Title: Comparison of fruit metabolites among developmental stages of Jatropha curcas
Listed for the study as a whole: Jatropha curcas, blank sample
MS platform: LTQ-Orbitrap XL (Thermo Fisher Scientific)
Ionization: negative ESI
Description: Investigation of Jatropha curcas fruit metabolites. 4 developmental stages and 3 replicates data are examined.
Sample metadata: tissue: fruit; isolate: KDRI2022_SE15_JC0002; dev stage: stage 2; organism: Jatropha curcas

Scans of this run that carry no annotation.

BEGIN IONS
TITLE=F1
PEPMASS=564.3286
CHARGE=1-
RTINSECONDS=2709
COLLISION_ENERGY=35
504.1909 999
END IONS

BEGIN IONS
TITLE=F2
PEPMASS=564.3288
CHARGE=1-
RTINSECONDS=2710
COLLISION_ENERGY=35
504.1749 999
END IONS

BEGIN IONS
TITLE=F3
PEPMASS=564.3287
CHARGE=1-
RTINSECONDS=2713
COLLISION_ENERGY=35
504.1498 999
END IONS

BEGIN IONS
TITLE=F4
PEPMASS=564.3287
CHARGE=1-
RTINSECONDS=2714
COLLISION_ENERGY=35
504.2004 999
END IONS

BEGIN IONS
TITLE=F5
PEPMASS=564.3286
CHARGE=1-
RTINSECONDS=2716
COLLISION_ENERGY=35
504.1983 999
END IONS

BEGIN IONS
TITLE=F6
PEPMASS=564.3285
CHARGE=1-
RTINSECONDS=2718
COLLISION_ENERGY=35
504.1331 999
END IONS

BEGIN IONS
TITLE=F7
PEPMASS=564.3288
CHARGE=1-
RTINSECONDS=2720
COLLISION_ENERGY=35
504.1977 999
END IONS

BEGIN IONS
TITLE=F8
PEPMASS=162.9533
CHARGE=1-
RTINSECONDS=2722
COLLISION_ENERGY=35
65.9751 26
85.9108 32
120.9653 50
124.9944 999
127.0406 983
134.9469 55
END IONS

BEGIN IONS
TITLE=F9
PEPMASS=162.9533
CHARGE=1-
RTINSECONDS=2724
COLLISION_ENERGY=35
125.1051 727
126.9743 999
136.1019 20
END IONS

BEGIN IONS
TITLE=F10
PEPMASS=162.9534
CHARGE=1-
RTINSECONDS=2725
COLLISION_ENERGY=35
124.9483 673
127.0260 999
END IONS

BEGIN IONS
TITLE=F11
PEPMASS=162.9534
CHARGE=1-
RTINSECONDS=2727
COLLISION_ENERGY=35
101.0928 32
119.0696 117
125.0521 949
127.0545 999
END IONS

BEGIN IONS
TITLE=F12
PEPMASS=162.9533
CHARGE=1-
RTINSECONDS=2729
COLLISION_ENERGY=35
101.0512 34
103.0967 34
119.0014 71
125.0281 977
127.0562 999
END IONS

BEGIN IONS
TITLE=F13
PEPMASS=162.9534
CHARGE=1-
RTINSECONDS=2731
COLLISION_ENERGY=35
119.1516 61
125.0870 601
127.0476 999
145.1629 23
END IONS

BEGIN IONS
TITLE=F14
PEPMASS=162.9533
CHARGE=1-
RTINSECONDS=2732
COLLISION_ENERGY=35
118.8770 25
124.9825 999
127.0925 894
131.1615 30
END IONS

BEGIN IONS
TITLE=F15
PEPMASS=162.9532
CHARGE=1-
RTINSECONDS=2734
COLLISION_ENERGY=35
125.0778 561
127.0131 999
133.9894 30
END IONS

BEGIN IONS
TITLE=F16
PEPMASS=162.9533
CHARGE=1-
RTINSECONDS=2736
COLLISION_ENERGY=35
78.0742 28
125.0078 999
127.0214 594
END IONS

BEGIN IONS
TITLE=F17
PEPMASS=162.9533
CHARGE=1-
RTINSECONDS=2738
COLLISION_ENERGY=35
98.8853 33
101.1043 33
119.1616 35
125.1259 999
127.0364 753
135.1602 86
144.9809 29
END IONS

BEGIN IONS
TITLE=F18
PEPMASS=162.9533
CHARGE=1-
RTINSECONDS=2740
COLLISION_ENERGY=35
119.0062 83
125.0302 749
127.0287 999
145.0700 21
END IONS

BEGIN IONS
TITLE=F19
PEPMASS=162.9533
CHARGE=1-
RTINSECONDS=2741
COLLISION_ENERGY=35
119.0628 180
125.0377 828
126.9289 999
END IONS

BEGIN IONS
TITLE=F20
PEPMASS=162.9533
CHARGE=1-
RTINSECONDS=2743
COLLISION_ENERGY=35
124.9741 867
126.9846 999
143.0561 40
END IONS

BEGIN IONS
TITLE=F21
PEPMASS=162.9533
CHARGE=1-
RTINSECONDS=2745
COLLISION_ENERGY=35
125.0281 999
127.0178 969
135.0889 36
END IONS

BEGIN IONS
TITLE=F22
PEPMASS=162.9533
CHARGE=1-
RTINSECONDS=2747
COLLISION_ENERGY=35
90.8775 25
125.0341 999
126.9877 985
143.8820 28
END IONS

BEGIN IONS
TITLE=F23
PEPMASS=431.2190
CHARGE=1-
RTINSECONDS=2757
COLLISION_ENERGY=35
152.9762 999
171.0429 83
END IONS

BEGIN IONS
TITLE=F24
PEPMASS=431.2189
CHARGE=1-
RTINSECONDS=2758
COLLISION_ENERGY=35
152.9680 999
171.0868 80
END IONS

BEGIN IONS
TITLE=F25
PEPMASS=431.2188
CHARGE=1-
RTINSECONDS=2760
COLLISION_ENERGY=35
153.0243 999
171.0469 81
END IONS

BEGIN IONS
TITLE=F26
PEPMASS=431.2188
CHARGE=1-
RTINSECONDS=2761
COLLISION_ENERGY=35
152.9805 999
171.0411 78
END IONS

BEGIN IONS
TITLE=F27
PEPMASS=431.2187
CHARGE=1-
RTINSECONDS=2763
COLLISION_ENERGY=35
152.9400 999
170.9552 91
END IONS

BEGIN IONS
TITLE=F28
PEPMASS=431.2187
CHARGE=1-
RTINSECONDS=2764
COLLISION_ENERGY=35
152.9795 999
154.0743 146
171.0775 84
END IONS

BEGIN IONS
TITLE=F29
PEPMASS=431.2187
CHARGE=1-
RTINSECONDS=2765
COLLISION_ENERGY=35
152.9691 999
171.0733 87
END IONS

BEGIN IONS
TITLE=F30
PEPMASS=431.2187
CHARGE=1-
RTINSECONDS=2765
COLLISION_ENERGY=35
153.0074 999
154.0528 175
171.0699 95
END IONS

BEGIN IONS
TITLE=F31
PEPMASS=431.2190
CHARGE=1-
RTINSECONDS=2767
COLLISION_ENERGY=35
152.9604 999
171.0722 83
END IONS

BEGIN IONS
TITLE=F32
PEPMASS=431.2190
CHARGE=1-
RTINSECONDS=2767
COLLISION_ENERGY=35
152.9643 999
154.0508 171
171.0237 85
END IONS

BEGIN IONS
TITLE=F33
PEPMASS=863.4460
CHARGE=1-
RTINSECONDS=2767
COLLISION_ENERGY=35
431.1585 999
511.1149 74
END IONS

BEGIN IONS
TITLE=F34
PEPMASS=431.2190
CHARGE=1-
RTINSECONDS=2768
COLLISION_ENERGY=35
153.0368 999
170.9876 81
END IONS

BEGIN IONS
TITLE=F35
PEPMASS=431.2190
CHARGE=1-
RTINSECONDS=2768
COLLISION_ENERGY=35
153.0143 999
153.9594 135
171.0175 90
END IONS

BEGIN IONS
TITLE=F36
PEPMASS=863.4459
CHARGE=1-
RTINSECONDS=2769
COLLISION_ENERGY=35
431.1404 999
511.1364 68
END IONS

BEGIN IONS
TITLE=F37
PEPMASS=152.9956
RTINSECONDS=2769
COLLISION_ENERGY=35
78.9265 999
97.0361 467
END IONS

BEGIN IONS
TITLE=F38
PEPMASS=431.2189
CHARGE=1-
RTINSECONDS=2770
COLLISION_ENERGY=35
152.9836 999
170.9773 81
END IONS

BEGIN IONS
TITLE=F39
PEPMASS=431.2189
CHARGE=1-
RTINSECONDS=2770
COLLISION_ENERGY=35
152.9848 999
154.1298 86
170.9875 82
END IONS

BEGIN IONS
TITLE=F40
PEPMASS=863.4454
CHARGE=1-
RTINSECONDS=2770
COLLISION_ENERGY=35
431.1179 999
511.0759 74
END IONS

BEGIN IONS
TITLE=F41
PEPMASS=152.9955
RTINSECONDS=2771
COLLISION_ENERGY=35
78.9079 999
96.9879 419
END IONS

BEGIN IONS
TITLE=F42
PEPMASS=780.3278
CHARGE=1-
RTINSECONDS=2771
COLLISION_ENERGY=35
256.2430 30
357.0866 38
388.1360 33
416.3645 35
431.1415 999
500.9298 49
525.1021 77
END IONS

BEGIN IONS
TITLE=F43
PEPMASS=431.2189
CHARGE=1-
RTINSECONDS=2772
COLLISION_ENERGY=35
152.9763 999
171.0705 81
END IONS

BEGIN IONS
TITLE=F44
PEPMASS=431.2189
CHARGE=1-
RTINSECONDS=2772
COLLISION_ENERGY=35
152.9558 999
154.0496 166
171.0486 87
END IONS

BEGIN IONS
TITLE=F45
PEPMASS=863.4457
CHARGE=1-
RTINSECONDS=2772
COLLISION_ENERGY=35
431.1500 999
511.1393 58
END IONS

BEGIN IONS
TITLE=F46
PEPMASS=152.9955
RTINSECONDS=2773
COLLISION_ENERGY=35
78.9610 999
96.9426 421
END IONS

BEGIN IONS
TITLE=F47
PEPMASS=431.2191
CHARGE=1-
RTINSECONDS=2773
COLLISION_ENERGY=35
152.9789 999
171.0813 83
END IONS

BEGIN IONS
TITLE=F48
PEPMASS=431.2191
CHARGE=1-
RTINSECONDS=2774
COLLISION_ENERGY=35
153.0031 999
154.0965 23
170.9994 83
END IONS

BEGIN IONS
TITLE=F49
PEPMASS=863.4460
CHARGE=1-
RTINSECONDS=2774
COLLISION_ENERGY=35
431.2496 999
511.2183 74
END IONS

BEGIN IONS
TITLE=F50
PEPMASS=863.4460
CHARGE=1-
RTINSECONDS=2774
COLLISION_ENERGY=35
431.1383 999
432.1693 878
511.2382 75
512.2604 104
END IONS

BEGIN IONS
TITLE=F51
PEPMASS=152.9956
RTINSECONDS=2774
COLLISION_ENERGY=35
78.9454 999
96.9364 544
END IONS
